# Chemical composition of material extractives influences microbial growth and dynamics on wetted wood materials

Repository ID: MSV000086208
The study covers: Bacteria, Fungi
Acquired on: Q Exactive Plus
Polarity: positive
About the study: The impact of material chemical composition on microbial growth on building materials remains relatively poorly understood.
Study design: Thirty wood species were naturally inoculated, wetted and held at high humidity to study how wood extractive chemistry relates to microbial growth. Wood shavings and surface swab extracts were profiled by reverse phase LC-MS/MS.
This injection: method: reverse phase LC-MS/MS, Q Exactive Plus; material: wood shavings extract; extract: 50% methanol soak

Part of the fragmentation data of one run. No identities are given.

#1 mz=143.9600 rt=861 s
56.9650 (127) / 61.0074 (886) /
62.9291 (42) / 70.0125 (1000) /
77.0202 (49) / 79.0177 (323) /
84.9596 (74) / 86.0255 (35) /
103.9554 (313) / 121.9659 (103)

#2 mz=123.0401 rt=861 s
56.9650 (465) / 61.0074 (990) /
70.0126 (1000) / 70.9803 (17) /
71.0104 (11) / 77.0203 (50) /
79.0178 (311) / 86.0256 (25) /
88.0230 (18)

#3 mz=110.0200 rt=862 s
56.9650 (225) / 61.0074 (206) /
70.0126 (226) / 71.9402 (320) /
72.9370 (533) / 77.9986 (588) /
78.9989 (723) / 87.0039 (507) /
88.0041 (1000) / 98.9613 (202)

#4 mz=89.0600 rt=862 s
64.9567 (213) / 70.0649 (445) /
72.0443 (1000)

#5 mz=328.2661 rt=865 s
75.0260 (1000) / 98.9841 (260) /
117.0730 (65) / 190.8738 (67) /
208.8838 (81) / 218.8671 (187) /
236.8773 (99) / 246.8619 (471) /
264.8731 (101) / 286.2193 (79)

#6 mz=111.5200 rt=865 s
56.9648 (253) / 61.0073 (148) /
70.0126 (316) / 78.9989 (446) /
79.0174 (80) / 79.9966 (287) /
88.0041 (1000) / 89.0017 (475) /
97.9534 (82) / 98.9611 (207)

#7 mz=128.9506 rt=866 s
71.9401 (70) / 76.0014 (104) /
77.0009 (122) / 85.0067 (166) /
86.0061 (98) / 89.0081 (52) /
89.0595 (71) / 109.9692 (70) /
111.9681 (955) / 112.9665 (1000)

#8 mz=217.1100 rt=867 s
83.0489 (153) / 101.0596 (98) /
111.0440 (411) / 128.9508 (99) /
135.9261 (122) / 155.0699 (795) /
156.0737 (55) / 173.0807 (1000) /
176.9841 (85) / 199.0956 (84)

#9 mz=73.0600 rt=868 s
56.4335 (887) / 58.6537 (980) /
66.0098 (1000) / 66.1865 (978)

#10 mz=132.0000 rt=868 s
72.9371 (82) / 78.9989 (413) /
79.9966 (213) / 88.0042 (520) /
89.0019 (243) / 98.9612 (83) /
113.9636 (305) / 114.9660 (66) /
115.9640 (1000) / 117.9594 (499)

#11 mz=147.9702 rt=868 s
59.0493 (420) / 73.0647 (672) /
77.9986 (211) / 87.0041 (140) /
104.0083 (73) / 110.0085 (88) /
111.9685 (141) / 113.9635 (1000) /
121.0284 (142) / 132.0035 (177)

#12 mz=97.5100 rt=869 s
56.0496 (946) / 56.9649 (1000) /
72.9371 (423) / 72.9635 (215) /
79.9875 (165) / 87.0039 (249)
